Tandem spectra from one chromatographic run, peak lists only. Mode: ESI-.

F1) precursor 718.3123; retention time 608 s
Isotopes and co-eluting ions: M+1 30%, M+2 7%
mz,intensity
284.297,13
312.291,100
313.295,22
314.295,10
328.287,10
716.614,14

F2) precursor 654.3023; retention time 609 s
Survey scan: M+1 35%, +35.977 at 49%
mz,intensity
112.986,100
113.993,4
312.292,4

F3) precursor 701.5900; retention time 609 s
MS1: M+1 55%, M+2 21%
mz,intensity
116.926,1
312.290,5
313.288,1
313.295,1
456.264,2
497.281,1
516.289,3
530.456,1
641.533,3
641.573,100
642.575,57
643.431,1
643.576,17

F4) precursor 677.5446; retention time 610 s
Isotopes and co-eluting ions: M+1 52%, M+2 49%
mz,intensity
105.063,32
126.906,100
617.482,88

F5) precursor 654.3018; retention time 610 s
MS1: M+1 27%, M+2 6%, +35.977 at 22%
mz,intensity
112.986,100
113.990,11
162.981,6
165.040,6
312.293,5

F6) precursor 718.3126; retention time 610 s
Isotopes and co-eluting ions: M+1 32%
mz,intensity
312.291,100
313.296,20
314.295,12
671.607,10
680.609,12

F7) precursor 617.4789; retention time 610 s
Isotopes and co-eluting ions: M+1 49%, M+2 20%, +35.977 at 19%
mz,intensity
363.186,76
364.185,16
365.180,10
531.346,12
531.372,67
532.368,24
601.452,100
602.456,32
603.448,22
617.484,40

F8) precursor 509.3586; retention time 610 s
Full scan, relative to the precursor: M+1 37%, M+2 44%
mz,intensity
509.266,100

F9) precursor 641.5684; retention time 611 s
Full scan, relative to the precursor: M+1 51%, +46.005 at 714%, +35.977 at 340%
mz,intensity
161.100,12
641.571,100

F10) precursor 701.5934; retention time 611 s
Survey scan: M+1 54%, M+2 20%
mz,intensity
312.287,3
313.294,2
468.686,1
641.517,2
641.573,100
642.575,44
643.212,1
643.574,17

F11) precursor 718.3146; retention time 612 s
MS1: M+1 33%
mz,intensity
282.280,6
312.292,100
313.294,16
680.615,5
716.601,5

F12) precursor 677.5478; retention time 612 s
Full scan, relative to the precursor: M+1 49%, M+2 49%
mz,intensity
126.906,100

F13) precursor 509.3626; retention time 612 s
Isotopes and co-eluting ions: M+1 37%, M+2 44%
mz,intensity
363.183,100

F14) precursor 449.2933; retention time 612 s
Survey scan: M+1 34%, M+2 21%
mz,intensity
363.185,100
364.189,26
433.263,55
434.265,12

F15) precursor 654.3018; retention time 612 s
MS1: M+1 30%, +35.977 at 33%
mz,intensity
112.986,100
162.986,7
165.041,6
312.288,5

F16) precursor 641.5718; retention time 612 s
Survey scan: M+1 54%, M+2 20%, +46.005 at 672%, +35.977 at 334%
mz,intensity
161.101,17
641.571,100

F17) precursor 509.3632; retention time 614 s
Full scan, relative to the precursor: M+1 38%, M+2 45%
mz,intensity
363.187,100

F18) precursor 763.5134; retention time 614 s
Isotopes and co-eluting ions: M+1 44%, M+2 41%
mz,intensity
116.929,44
161.103,36
296.260,22
329.286,41
701.539,22
763.513,100

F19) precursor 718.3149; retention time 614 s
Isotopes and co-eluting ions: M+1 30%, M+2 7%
mz,intensity
282.276,3
312.291,100
313.295,22
477.114,3
578.268,5
681.619,4

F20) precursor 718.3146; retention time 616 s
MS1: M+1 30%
mz,intensity
312.291,100
313.294,20
314.292,5
329.289,3
514.268,4

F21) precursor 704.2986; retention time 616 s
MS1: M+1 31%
mz,intensity
229.180,2
451.369,2
641.569,11
642.209,2
642.576,100
643.574,45
643.623,2
644.572,17
645.566,2
645.578,2
702.540,3

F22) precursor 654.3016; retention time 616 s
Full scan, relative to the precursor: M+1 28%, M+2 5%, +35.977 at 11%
mz,intensity
112.986,21
118.993,69
161.099,2
162.983,100
163.986,5
195.026,2
312.290,50
313.296,6
313.302,5
341.004,3
359.014,2
534.301,5
546.606,4
602.457,2

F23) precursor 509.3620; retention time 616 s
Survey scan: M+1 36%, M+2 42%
mz,intensity
363.186,100

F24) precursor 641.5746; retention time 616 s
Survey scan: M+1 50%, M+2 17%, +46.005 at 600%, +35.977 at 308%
mz,intensity
162.103,8
641.570,100

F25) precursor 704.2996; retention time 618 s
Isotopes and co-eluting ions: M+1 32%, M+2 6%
mz,intensity
254.248,2
256.264,5
300.253,2
312.292,4
626.567,2
641.574,20
642.575,100
643.317,3
643.575,44
644.573,11
645.580,2

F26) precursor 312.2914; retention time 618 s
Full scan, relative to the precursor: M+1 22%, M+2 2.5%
mz,intensity
312.291,100

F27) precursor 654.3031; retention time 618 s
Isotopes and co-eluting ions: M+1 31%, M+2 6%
mz,intensity
112.986,9
118.993,53
162.937,3
162.983,100
163.985,5
165.015,2
221.005,6
312.291,51
313.295,6
411.295,3
534.303,3

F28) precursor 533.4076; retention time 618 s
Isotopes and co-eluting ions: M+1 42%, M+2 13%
mz,intensity
126.904,2
219.088,1
473.385,100
474.388,38
475.386,8

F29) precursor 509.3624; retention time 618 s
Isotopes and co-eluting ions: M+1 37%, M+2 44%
mz,intensity
433.264,100

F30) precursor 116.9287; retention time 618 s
mz,intensity
100.927,9
116.929,100

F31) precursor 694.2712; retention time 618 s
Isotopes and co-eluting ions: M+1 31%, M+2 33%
mz,intensity
676.462,91
678.439,100

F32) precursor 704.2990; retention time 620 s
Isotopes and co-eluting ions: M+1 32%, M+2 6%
mz,intensity
300.258,2
312.292,6
313.298,5
641.575,13
642.575,100
643.575,42
644.575,12

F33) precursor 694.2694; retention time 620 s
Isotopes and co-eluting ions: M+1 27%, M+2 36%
mz,intensity
126.907,100

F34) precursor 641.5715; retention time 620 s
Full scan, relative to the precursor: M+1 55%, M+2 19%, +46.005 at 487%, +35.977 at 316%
mz,intensity
641.571,100

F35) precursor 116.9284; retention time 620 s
mz,intensity
100.926,59
116.929,100

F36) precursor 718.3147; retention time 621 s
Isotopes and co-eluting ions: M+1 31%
mz,intensity
302.985,1
312.291,100
313.267,1
313.295,29
313.326,1
314.299,1
514.254,1
514.276,1
515.278,1
543.625,1
578.272,4
598.278,2
680.620,1
716.593,2

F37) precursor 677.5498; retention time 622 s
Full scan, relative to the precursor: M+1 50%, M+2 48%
mz,intensity
126.905,100

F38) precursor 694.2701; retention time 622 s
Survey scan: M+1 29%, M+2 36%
mz,intensity
634.552,100

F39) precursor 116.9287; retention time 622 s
mz,intensity
100.926,89
116.928,100

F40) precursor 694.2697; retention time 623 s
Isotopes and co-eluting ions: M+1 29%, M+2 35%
mz,intensity
329.288,100
331.279,84

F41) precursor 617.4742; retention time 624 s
mz,intensity
126.904,10
284.026,12
363.186,90
364.185,27
365.178,10
531.371,100
532.375,52
533.372,29
563.409,14
601.449,88
602.453,55
603.408,10
603.461,13
617.481,54

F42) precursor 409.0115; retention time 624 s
mz,intensity
389.253,88
390.258,100

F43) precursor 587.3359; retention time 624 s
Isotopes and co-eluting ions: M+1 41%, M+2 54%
mz,intensity
112.988,29
255.235,75
256.236,54
533.351,100
534.352,40
535.353,12

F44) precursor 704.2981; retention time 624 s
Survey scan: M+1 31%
mz,intensity
312.290,6
641.572,21
642.575,100
642.643,2
643.372,2
643.527,2
643.576,42
643.867,1
644.575,11
645.577,3
692.311,2

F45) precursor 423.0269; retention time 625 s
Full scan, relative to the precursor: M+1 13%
mz,intensity
112.986,100

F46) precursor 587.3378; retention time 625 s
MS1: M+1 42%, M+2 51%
mz,intensity
112.984,26
255.233,90
256.238,50
533.350,100
534.360,30
535.356,21

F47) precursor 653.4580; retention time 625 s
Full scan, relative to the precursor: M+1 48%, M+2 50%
mz,intensity
112.986,8
118.993,8
126.903,9
145.029,14
162.983,25
171.008,9
189.018,24
312.291,100
313.294,23
356.315,6
360.289,5
484.306,45
485.307,9

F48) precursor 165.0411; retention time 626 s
mz,intensity
149.010,100

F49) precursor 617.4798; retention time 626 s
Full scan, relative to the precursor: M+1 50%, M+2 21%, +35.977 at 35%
mz,intensity
283.267,9
363.163,8
363.184,100
364.189,15
531.373,93
532.377,15
533.374,13
561.385,10
562.374,8
586.227,8
601.449,82
602.451,29
603.451,7
617.481,25

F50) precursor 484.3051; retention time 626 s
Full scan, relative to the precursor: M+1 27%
mz,intensity
312.291,100

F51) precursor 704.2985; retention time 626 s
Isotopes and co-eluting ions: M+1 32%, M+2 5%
mz,intensity
312.291,13
313.293,2
514.272,1
641.535,2
641.573,15
642.529,3
642.576,100
643.573,48
643.875,1
644.575,17
645.583,4
702.546,2

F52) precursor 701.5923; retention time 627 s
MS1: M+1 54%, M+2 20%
mz,intensity
312.292,2
641.572,100
642.574,45
643.577,14

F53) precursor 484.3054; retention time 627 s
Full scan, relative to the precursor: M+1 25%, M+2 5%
mz,intensity
126.905,100

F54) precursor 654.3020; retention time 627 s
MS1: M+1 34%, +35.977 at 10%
mz,intensity
105.016,4
112.985,8
115.019,13
118.992,3
145.027,10
162.983,8
168.990,4
171.010,5
189.018,27
312.290,100
313.294,29
356.314,3
484.306,41
485.310,7

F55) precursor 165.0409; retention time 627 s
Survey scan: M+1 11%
mz,intensity
149.009,100

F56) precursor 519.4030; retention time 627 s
mz,intensity
473.383,100
474.386,54
475.385,8

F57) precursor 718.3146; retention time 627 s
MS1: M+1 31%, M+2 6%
mz,intensity
312.266,1
312.291,100
313.293,19
514.272,2
578.266,2
579.272,2
598.275,1

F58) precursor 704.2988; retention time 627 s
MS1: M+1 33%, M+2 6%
mz,intensity
312.290,11
313.296,1
641.574,18
642.574,100
643.578,48
644.578,8
645.581,4

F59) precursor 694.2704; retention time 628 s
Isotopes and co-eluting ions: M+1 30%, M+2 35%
mz,intensity
145.051,63
329.291,100
677.451,67

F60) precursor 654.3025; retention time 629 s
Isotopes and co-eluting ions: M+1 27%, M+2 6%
mz,intensity
112.004,2
112.987,6
115.017,3
118.995,3
145.027,9
162.980,3
168.989,2
171.008,5
189.017,14
212.982,2
312.292,100
313.294,18
484.305,30
485.306,9

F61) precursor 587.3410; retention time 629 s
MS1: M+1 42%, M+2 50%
mz,intensity
112.986,49
255.233,87
255.243,14
256.237,22
533.352,100
534.357,48
535.358,18

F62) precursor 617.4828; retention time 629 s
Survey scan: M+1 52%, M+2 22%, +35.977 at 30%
mz,intensity
173.081,6
233.243,6
234.091,7
363.185,80
364.188,14
531.372,76
532.377,15
601.428,11
601.451,100
602.455,32
603.441,8
603.460,7
617.479,37

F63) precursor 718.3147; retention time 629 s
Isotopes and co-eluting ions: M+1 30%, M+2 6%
mz,intensity
302.987,1
312.291,100
313.294,18
314.295,1
423.027,1
578.270,3
598.276,1

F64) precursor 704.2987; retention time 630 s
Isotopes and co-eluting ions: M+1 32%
mz,intensity
312.292,10
313.290,3
641.574,13
642.532,2
642.576,100
643.117,1
643.217,1
643.253,1
643.574,38
644.576,13
645.573,2
645.587,2

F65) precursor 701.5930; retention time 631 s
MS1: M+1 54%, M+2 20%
mz,intensity
312.291,3
641.572,100
642.576,42
643.574,14

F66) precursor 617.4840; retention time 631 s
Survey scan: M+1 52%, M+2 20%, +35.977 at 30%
mz,intensity
359.706,8
363.185,86
364.187,19
365.185,15
531.371,100
532.375,34
533.371,19
590.773,7
601.452,83
602.453,33
603.425,9
603.448,7
617.482,31

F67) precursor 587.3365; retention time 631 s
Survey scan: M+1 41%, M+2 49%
mz,intensity
112.985,47
255.213,12
255.233,62
256.237,22
473.380,13
533.352,100
534.358,34
535.354,13

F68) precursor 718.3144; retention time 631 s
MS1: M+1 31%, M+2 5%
mz,intensity
282.983,1
312.290,100
313.294,24
314.296,2
578.269,3
716.590,1

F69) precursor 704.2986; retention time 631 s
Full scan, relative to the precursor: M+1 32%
mz,intensity
116.928,2
312.290,11
313.294,2
641.573,20
641.623,1
642.576,100
642.630,2
643.358,1
643.510,1
643.572,44
644.576,13
645.576,4
702.542,2

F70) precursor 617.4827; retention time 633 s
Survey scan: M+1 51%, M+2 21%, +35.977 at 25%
mz,intensity
126.906,7
130.942,7
363.185,100
364.186,38
365.181,8
516.965,8
531.371,91
532.371,27
533.373,10
601.449,91
602.453,37
603.452,10
617.479,25

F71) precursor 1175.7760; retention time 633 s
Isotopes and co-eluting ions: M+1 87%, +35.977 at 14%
mz,intensity
521.276,16
1175.774,100

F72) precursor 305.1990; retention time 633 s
mz,intensity
219.089,100
220.090,23
289.163,15
290.172,12
305.197,37

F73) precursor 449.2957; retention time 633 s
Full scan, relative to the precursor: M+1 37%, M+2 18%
mz,intensity
363.185,100
364.188,33
365.182,12
371.233,4
433.262,73
434.264,24
435.258,7

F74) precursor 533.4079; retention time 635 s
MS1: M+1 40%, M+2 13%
mz,intensity
219.088,2
473.386,100
474.388,37
475.385,6

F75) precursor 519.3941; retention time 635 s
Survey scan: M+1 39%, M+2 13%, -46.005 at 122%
mz,intensity
473.386,100
474.390,31

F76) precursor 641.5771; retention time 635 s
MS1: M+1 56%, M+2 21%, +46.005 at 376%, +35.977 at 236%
mz,intensity
161.100,14
283.265,6
312.295,5
313.296,5
626.547,5
641.573,100

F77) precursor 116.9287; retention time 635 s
mz,intensity
100.926,37
116.929,100

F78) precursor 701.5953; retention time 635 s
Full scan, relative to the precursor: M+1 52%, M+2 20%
mz,intensity
312.292,2
641.574,100
642.575,52
643.577,12

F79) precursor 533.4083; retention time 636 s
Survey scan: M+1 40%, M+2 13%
mz,intensity
219.088,1
387.277,1
457.353,2
473.386,100
474.388,36
475.387,6

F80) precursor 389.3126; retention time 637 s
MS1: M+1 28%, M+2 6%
mz,intensity
329.290,100

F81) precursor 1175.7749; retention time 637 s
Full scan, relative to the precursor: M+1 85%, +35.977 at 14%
mz,intensity
205.157,22
1175.774,100

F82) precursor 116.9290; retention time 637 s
mz,intensity
100.926,71
116.929,100

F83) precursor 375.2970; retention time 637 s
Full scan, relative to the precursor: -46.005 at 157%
mz,intensity
299.044,100

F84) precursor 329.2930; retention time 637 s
mz,intensity
268.270,10
282.277,9
283.266,13
311.277,100
312.281,21
313.258,76
314.264,10

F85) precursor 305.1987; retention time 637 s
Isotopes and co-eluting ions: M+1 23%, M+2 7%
mz,intensity
219.087,100
289.166,90
305.199,85

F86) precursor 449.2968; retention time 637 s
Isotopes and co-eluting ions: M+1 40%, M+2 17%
mz,intensity
363.186,100
364.186,29
365.183,11
381.206,5
405.283,5
433.262,49
434.268,20
435.261,6

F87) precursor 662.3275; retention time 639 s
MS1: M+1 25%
mz,intensity
126.904,18
273.121,9
363.184,54
364.187,20
531.377,31
532.375,20
601.454,36
602.460,21
617.485,100
618.482,43

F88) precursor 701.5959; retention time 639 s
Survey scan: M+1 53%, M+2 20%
mz,intensity
312.288,3
313.290,1
641.573,100
642.576,53
643.574,13

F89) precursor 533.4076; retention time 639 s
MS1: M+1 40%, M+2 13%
mz,intensity
387.271,1
457.356,2
473.385,100
474.387,33
475.384,8

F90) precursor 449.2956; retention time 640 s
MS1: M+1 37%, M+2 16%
mz,intensity
363.186,100
364.187,39
365.183,4
411.224,3
433.227,3
433.263,52
434.261,20

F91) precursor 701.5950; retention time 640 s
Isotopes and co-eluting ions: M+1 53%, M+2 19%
mz,intensity
312.291,2
641.573,100
642.576,45
643.576,13

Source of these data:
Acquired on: Bruker timsTOF
Study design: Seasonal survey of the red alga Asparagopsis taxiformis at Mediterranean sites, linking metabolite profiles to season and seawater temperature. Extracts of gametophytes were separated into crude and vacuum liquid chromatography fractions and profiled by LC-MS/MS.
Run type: blank
Study: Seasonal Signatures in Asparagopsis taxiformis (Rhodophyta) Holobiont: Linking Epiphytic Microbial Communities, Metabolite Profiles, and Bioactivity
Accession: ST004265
